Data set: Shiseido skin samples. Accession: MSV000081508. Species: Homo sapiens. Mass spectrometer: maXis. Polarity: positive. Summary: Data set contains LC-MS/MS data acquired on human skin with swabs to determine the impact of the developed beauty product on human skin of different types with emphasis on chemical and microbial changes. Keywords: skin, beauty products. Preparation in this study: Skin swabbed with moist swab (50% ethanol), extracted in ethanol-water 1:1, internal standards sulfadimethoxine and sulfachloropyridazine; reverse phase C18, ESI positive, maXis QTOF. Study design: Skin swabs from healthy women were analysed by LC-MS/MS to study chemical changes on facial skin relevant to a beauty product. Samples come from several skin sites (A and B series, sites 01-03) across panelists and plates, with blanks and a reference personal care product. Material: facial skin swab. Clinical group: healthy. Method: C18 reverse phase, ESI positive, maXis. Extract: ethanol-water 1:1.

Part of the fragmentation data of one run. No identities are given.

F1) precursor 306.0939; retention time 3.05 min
297.0926 100
296.1038 37
289.1305 82
282.0905 88
278.0891 36
255.0915 13
249.9369 61
237.0245 30
229.0806 53
207.8706 85
189.0545 72
177.0054 48
174.0322 76
167.0706 71
131.0458 65
98.9753 53

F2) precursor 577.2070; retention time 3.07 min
575.3184 8
575.2095 100
575.1316 8
517.2034 9
507.3042 10
503.2630 8
401.1608 9
319.1751 8
306.1400 11
305.1653 8
268.0074 8
251.1228 10
236.0420 9
229.9963 9
219.9934 10
215.1037 8
209.1113 8
141.0959 10

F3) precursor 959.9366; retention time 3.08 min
957.9826 36
942.3107 39
875.2958 41
627.2057 43
605.2195 46
604.2256 48
603.2030 56
510.9913 47
497.6913 39
489.1774 37
469.0237 48
415.1320 36
383.1986 100
383.0662 36
381.1786 53
376.1720 36
298.0608 44
203.1077 36

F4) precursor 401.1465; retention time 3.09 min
384.1438 31
383.1461 100
371.1481 21
351.1170 19
339.1273 12
331.1146 43
330.1077 27
316.0893 11
315.0847 14
307.0916 15
296.0971 10
293.0947 12
247.0953 16
236.0842 10
218.0739 14
217.0826 10
205.0844 10
167.0664 25

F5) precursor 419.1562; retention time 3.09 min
401.1597 54
384.1499 12
383.1490 60
371.1465 11
369.1263 21
351.1214 15
343.1163 11
331.1120 33
330.1110 100
323.1253 11
315.0834 42
291.1043 11
290.0958 12
247.0950 13
217.0830 17
205.0850 22
173.0557 20
167.0717 38

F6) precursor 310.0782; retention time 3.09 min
299.0814 61
295.0759 59
293.0581 82
286.0719 74
272.9045 55
237.0277 56
236.0606 54
217.0816 56
214.9554 55
202.0477 61
194.0427 56
191.9982 56
180.0195 52
173.0621 62
155.1084 79
146.9930 83
133.0641 51
97.0255 100

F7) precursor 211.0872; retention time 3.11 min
195.1175 25
193.1177 60
193.0031 100
188.9746 61
162.0906 45
151.1123 52
146.9919 64
135.1191 77
126.0645 60
111.0439 52

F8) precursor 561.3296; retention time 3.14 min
517.3177 9
514.1786 9
506.9237 8
419.9965 8
335.0847 8
327.1921 21
297.1880 14
279.1770 13
221.1420 17
191.1273 42
177.1142 29
175.0881 9
147.0998 86
133.0839 72
103.1141 9
103.0746 100
89.0584 32
87.0411 10

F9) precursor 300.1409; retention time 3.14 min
295.7281 46
292.1219 71
285.1174 44
281.1458 59
278.1439 70
277.0938 46
248.9433 61
245.1331 46
233.0746 90
221.0647 64
209.1182 53
207.0478 46
205.0526 69
199.0991 68
190.1259 76
183.0713 64
181.0924 70
103.0715 100

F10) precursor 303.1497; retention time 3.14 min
301.1495 100
301.1029 28
293.9012 37
287.1426 36
279.0905 27
269.1921 24
261.0395 30
258.2155 40
251.9236 58
241.0557 26
237.0560 24
232.0422 30
212.9246 34
207.0620 29
201.9625 44
191.0548 21
175.0714 26
141.0414 39

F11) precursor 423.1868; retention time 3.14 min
415.2504 38
405.1966 28
404.0264 22
403.0927 22
358.0995 33
193.0858 63
182.0498 25
177.1182 23
177.0921 23
171.0035 23
168.0758 31
167.0698 100
163.0778 27
153.0576 24
133.0827 52
109.0600 24
89.0582 48
87.0463 28

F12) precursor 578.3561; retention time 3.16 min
576.1809 87
575.2063 84
564.2397 41
561.3566 80
550.5532 50
545.2024 53
480.0795 42
472.0650 40
465.2509 40
431.7030 62
429.2940 48
395.1262 41
363.1057 45
163.0510 51
147.0996 54
134.0902 47
133.0836 43
103.0753 100

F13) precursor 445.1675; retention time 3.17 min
443.2394 100
442.7529 26
426.1531 24
407.8497 34
371.0543 28
343.1966 22
334.0880 24
313.0332 31
298.0415 36
266.9997 29
262.9165 33
255.0297 34
228.0033 35
226.8625 41
221.0729 26
200.0714 23
167.0685 28
115.0719 35

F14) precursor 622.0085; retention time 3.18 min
611.1288 30
606.3773 39
605.3795 84
558.2478 34
558.0156 36
540.2718 33
540.0056 100
522.9907 33
477.9822 76
411.9906 38
403.0211 34
393.9753 30
313.0902 32
289.9412 54
287.9589 54
245.9373 55
221.1345 31
177.1114 57

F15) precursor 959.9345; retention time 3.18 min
958.0010 100
905.2781 42
904.0533 56
825.3253 59
825.1837 59
770.7424 77
747.9401 45
684.0973 45
618.3088 46
603.1730 46
590.0656 57
576.1854 60
451.1414 63
449.7624 41
399.1143 57
378.9283 43
309.9482 41
303.0923 70

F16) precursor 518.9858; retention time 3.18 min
517.3020 40
517.0112 38
516.7638 34
509.9971 36
507.4985 100
490.0291 31
480.4923 38
467.1377 30
391.3436 33
359.1335 33
327.1996 33
321.9290 33
320.9099 39
310.3681 39
267.2026 33
250.9153 46
181.0867 31
176.0328 37

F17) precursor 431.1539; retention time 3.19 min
419.8586 60
379.1172 44
370.0252 48
349.9732 59
349.0323 56
323.3260 51
306.0055 59
295.0651 44
291.1930 42
290.0132 42
275.1107 72
273.8577 52
258.1542 49
244.0268 68
234.0821 100
179.1058 46
129.0706 58
87.0439 79

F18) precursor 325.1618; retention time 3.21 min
323.1631 100
301.1568 39
287.1560 32
278.1253 21
267.3201 41
263.1356 28
263.1071 22
238.0314 62
233.0666 37
223.0712 13
208.9091 29
207.0669 27
181.0492 47
177.0592 41
173.0949 46
159.0469 40
154.0536 55
113.0610 41

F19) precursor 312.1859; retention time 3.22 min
295.2960 40
294.9115 80
285.1418 60
276.9087 40
274.8839 37
256.8751 58
239.9947 49
239.1568 54
238.8958 42
178.1137 39
177.1380 54
166.0754 38
165.0640 34
139.0559 41
133.0877 53
103.0760 56
99.0760 40
89.0611 100

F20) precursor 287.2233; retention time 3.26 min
280.0783 6
277.1093 4
276.0668 3
269.0648 5
268.1327 4
253.1796 3
251.0787 4
250.1884 5
243.0878 4
224.9105 5
195.0954 6
185.1698 21
184.1690 100
163.1097 3
130.0540 5
93.0658 4

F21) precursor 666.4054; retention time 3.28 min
651.4027 22
650.3950 42
649.4063 100
593.7177 12
563.8297 14
563.0400 12
486.9048 11
327.1919 14
319.0050 13
310.1940 11
233.0762 27
204.1023 12
177.1114 34
148.1022 13
147.0974 19
133.0843 38
104.0784 11
103.0752 68

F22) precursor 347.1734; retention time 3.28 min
344.6733 84
331.0687 55
318.1961 52
313.0276 48
305.0290 65
254.9302 57
236.9983 48
213.1200 57
209.1372 49
207.0588 50
183.0711 70
181.0470 100
141.0192 43
134.0949 87
103.0734 48
89.0626 78
84.9075 43
81.0725 71

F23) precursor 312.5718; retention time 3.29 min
304.2090 8
302.0813 13
301.0793 40
295.0476 18
294.9258 8
294.1819 9
285.0479 7
269.1313 10
258.8981 8
238.9963 9
215.0166 9
214.0584 9
182.0486 19
181.0488 100
173.0976 8
171.0078 10
110.9725 7
96.0866 7

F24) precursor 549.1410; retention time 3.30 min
538.5001 18
534.1262 26
530.3503 19
528.4791 19
488.3249 100
472.0922 17
460.2614 19
452.6542 17
444.8481 19
428.1262 16
406.8568 18
349.1984 19
299.0850 19
286.1241 20
220.0393 26
215.1285 39
195.0596 29
161.9964 22

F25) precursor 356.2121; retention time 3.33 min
354.2099 6
311.1339 5
308.9042 7
283.1739 12
265.1613 6
258.7982 6
253.1594 5
221.1365 24
217.1011 7
195.1242 5
177.1128 29
166.0894 6
155.1033 5
147.1005 24
133.0859 76
103.0741 100
89.0589 55
87.0408 7

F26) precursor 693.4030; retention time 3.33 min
612.5829 21
611.7437 21
548.6724 23
534.6929 22
502.5378 22
485.3013 23
457.1423 20
371.2204 28
323.2097 21
267.1042 22
235.1566 23
221.1392 48
178.1128 22
177.1091 100
147.1003 31
143.0896 23
133.0858 55
89.0589 20

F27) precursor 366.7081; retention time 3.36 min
365.2065 43
365.1530 11
344.9400 11
310.1875 9
309.1650 16
279.1896 14
267.1542 13
265.1408 26
251.1211 100
251.0871 11
250.8994 11
228.9131 11
221.1561 13
195.1001 11
192.0897 11
169.0750 11
163.0721 12
123.0415 15

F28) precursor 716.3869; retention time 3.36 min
714.7180 68
680.8304 100
659.2936 62
639.4550 81
608.2177 84
594.7922 68
583.7830 71
575.4462 76
560.7371 66
560.0282 74
509.2675 62
448.7410 96
441.6512 97
431.1634 77
341.0122 69
303.1528 62
295.0531 61
149.0976 80

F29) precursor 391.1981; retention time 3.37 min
389.2395 41
389.2060 67
388.7054 70
384.0473 44
349.1757 35
333.8969 47
307.0892 41
301.8958 50
275.0520 48
183.0757 38
167.0736 34
161.1360 37
144.0723 46
134.0870 34
133.0876 43
118.0458 39
103.0783 58
89.0575 100

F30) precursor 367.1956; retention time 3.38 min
365.1986 22
351.2113 15
334.3940 16
310.1657 14
303.0575 16
252.1330 18
251.1258 100
243.7903 18
234.1080 14
221.1548 18
203.1030 14
177.1050 13
167.0764 15
123.1161 18
123.0393 24
111.0779 14
103.0732 57
87.0432 31

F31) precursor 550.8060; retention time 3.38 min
549.2597 65
549.1840 96
543.8005 54
542.8135 100
539.8589 63
537.2786 65
526.9885 61
472.1278 80
443.5450 67
414.1806 52
393.2041 70
375.3298 68
291.1628 75
270.0341 59
230.0424 57
207.0489 57
167.0630 57
133.0835 57

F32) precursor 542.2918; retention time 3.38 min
540.2935 39
501.0708 49
482.8860 78
471.2849 35
454.9665 40
449.9608 40
411.8362 42
395.4712 50
393.2096 40
390.4604 38
363.1022 37
331.0731 38
283.1505 35
274.0770 42
177.1075 34
167.0750 43
161.0571 80
133.0876 100

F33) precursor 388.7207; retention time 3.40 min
387.1407 30
370.8942 89
366.1931 45
353.8691 32
349.1071 26
328.1726 26
321.0605 31
308.8559 26
284.1372 33
277.1010 44
271.1535 26
235.1297 29
233.0655 30
196.0872 31
177.1093 34
151.1064 28
147.1021 42
103.0749 100

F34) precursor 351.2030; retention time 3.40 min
349.2337 45
349.1882 68
349.1722 52
349.0350 44
333.2982 50
333.1979 63
327.3936 65
319.1295 44
310.0657 79
284.9908 100
279.8499 40
256.1374 48
255.0538 59
218.1072 96
197.1161 55
191.1169 79
173.9866 15
158.1051 60

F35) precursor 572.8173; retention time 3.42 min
572.8129 48
570.3164 40
564.3307 55
547.4701 41
525.2824 41
485.1443 39
481.2730 40
472.1459 46
393.2025 58
334.0659 45
333.0545 71
263.8738 39
239.0727 42
222.1392 38
153.0579 40
143.1010 40
133.0816 100
101.0598 41

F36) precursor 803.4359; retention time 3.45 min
800.5137 100
795.3193 98
760.6639 100
745.1992 61
745.0206 70
726.4521 60
682.6025 86
617.1805 61
521.7664 75
509.1878 60
491.2670 58
482.2003 75
272.1057 60
251.1063 65
234.0801 58
195.0706 80
163.0747 70
151.0438 71

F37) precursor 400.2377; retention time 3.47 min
398.2581 43
398.1806 74
389.0927 96
384.1343 45
381.3216 61
366.1166 100
311.0832 90
310.9117 87
302.0205 47
249.0535 74
242.1053 64
235.0629 62
229.0624 33
191.0769 63
165.0964 85
151.0825 89
143.1061 38
133.0829 72

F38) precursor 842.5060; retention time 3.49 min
825.4945 61
816.1559 54
792.5977 55
669.6938 63
568.7104 41
534.0164 46
508.3032 44
486.7915 52
474.7846 69
430.0483 42
417.1109 43
379.1208 53
339.1048 42
254.0605 49
209.0986 65
177.1149 59
147.0998 74
103.0740 100

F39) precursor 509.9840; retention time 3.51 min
507.9962 14
507.4980 100
499.4960 14
498.9930 18
492.3364 13
489.2548 14
451.5031 14
449.0474 15
407.2057 13
395.4872 15
343.0959 26
327.9148 20
301.0783 14
281.1560 14
233.0671 13
211.0703 14
181.0492 49
173.0965 13

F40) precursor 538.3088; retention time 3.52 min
507.1977 33
497.2746 30
431.9422 37
419.0966 30
404.4537 33
397.1815 28
378.1760 26
342.9367 26
327.2097 41
287.0904 26
283.1789 40
222.1397 28
208.0727 28
177.1106 100
153.0867 25
133.0862 60
125.0946 28
90.0655 39

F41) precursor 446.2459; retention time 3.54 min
402.1136 10
400.1234 9
363.8505 10
254.8921 10
239.1517 12
232.1429 13
217.1248 12
177.1117 23
173.0949 10
164.0997 8
160.0910 10
147.0986 28
133.0839 100
113.0618 10
111.0717 10
103.0996 9
103.0756 48
89.0577 51

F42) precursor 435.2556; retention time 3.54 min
433.2209 38
425.9857 32
401.8285 25
375.1148 25
373.2383 28
364.4358 25
349.4167 33
251.1209 28
195.0647 30
192.1575 25
181.0752 30
177.1094 34
147.0984 28
137.1310 33
133.0859 64
103.0763 100
101.0588 35
89.0569 34

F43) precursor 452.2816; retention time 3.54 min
450.2477 82
449.9050 38
446.2707 100
433.2269 39
431.1809 64
361.1406 37
349.1866 45
334.1775 40
303.0807 63
293.2025 50
252.1327 45
236.1714 41
221.1914 43
177.1107 54
147.1023 39
133.0878 84
101.0569 46
89.0618 66

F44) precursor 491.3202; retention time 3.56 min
489.3112 22
474.3268 24
473.3304 55
470.1340 20
456.3239 33
455.3185 74
437.3103 100
426.3060 23
425.3000 62
420.3077 57
419.2976 27
407.2950 38
379.2555 38
283.2208 21
272.1135 20
203.1431 30
157.0999 22
157.0784 21

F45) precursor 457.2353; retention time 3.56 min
454.2314 38
397.2498 37
327.2069 38
326.9852 29
307.0793 31
221.1482 39
203.1294 33
199.1510 31
177.1122 62
175.0988 33
147.1032 50
147.0742 40
133.0864 98
117.0895 52
117.0588 32
103.0757 39
90.0610 46
89.0570 100

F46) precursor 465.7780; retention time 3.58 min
463.2781 44
463.2245 24
404.9900 21
392.8306 19
391.2015 18
374.8173 19
307.1686 21
253.1641 26
251.1286 35
188.1072 25
177.1116 28
154.9159 22
147.0983 55
133.0844 48
111.0806 20
103.0760 100
89.0632 56
87.0420 20

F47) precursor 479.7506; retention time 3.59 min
477.2477 56
476.7527 100
447.4034 30
426.8361 40
420.8981 35
417.1425 33
407.1014 32
339.1475 27
337.2062 27
332.8667 35
309.1908 36
273.1839 26
251.1136 35
227.1091 40
196.0843 30
192.0747 27
134.0924 36
81.0683 38

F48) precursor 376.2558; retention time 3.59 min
374.2111 31
361.0352 26
357.2116 23
356.8694 34
342.1002 40
332.8975 26
299.0844 32
277.1518 22
261.1065 29
257.1750 100
237.0021 35
227.0251 24
221.1605 23
221.1185 34
203.0418 31
147.0779 23
123.1121 40
102.0856 38

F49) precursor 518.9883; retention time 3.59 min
516.5062 51
516.1661 41
515.0004 33
512.0239 48
499.7393 33
498.4923 100
488.4843 36
480.2455 35
473.8617 46
459.3192 40
451.3103 36
442.4745 34
367.1699 44
237.9653 36
229.9223 37
188.9876 33
163.0702 56
136.0085 35

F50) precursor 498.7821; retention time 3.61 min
497.2276 13
496.3178 12
490.7886 44
490.2865 33
397.2409 13
353.2088 13
346.7341 14
311.0974 12
303.2552 12
254.1420 12
217.1229 17
177.1102 27
155.0985 13
147.1011 14
135.0964 13
133.0859 20
103.0749 100
89.0593 26

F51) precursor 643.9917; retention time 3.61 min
596.6909 60
594.9517 56
561.9985 44
555.7237 55
518.1454 50
489.5300 51
436.1050 60
431.8004 50
322.1751 52
285.0952 47
267.0859 43
237.1477 48
209.1534 45
207.1085 62
205.0465 100
201.1281 48
189.0893 82
121.0980 45

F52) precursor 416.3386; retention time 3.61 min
392.0117 64
390.8905 62
390.8528 80
371.0992 67
370.8674 74
368.9138 76
344.8881 60
338.2078 96
331.1858 62
312.9129 82
310.1170 63
300.9210 62
254.8721 84
218.0301 96
177.1201 100
175.0378 66
147.0801 70
147.0512 75

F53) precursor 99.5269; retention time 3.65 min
97.0043 100

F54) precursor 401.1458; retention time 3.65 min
384.1469 29
383.1459 100
368.1216 29
361.2180 18
351.1245 31
330.1073 27
316.0883 20
309.0839 27
299.0916 20
275.8452 20
264.0802 21
245.8896 19
233.0902 18
217.0891 33
202.0605 18
177.1257 23
167.0767 27
115.0729 20

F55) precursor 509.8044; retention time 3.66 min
508.2560 37
507.4993 100
507.2889 41
507.2327 30
498.4786 62
493.0017 33
479.2553 31
452.4979 32
433.9554 34
433.8149 30
221.1362 39
185.9508 39
177.1090 43
153.0902 39
141.0011 31
133.0860 43
103.1071 30
89.0565 56

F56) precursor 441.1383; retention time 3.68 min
441.1395 22
425.1310 21
391.2950 13
314.1405 16
312.0803 18
304.0623 14
272.9852 15
257.1563 18
249.0891 15
233.1570 17
216.1209 16
177.1118 100
167.0838 14
140.0640 12
137.0570 14
133.0875 59
124.0749 15
89.0616 43

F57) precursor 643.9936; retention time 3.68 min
594.8631 71
588.0311 62
549.7164 63
494.0131 80
435.2702 68
429.8412 66
421.1089 69
404.8141 60
384.1124 67
361.2301 100
341.2176 74
339.0634 71
328.1679 70
327.1936 68
283.0715 76
272.0698 66
199.1395 70
89.0699 60

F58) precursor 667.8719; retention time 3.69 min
659.8876 80
655.4407 57
615.8672 60
571.9948 55
480.2571 51
460.9089 55
392.1401 53
378.0743 49
351.1625 56
327.2081 64
229.0562 58
219.0591 52
193.0859 53
181.0831 60
177.1105 100
143.1047 58
139.0751 91
137.0719 85

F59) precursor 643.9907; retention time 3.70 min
527.4541 77
491.4063 90
440.1152 67
430.0892 79
400.9976 77
399.1439 81
383.1531 64
343.0995 100
339.1432 69
270.9308 66
267.1756 63
251.0801 77
210.0924 79
167.0650 74
166.1332 87
165.0595 64
133.0908 99
97.0619 73

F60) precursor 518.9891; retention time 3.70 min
517.2980 25
513.9563 21
510.0003 30
507.9904 39
507.4888 100
503.2231 23
499.1324 27
497.9718 30
497.9179 25
476.1447 22
471.2715 23
471.0669 21
469.9584 28
454.5508 22
451.4817 29
433.6500 32
432.1323 23
417.1611 23
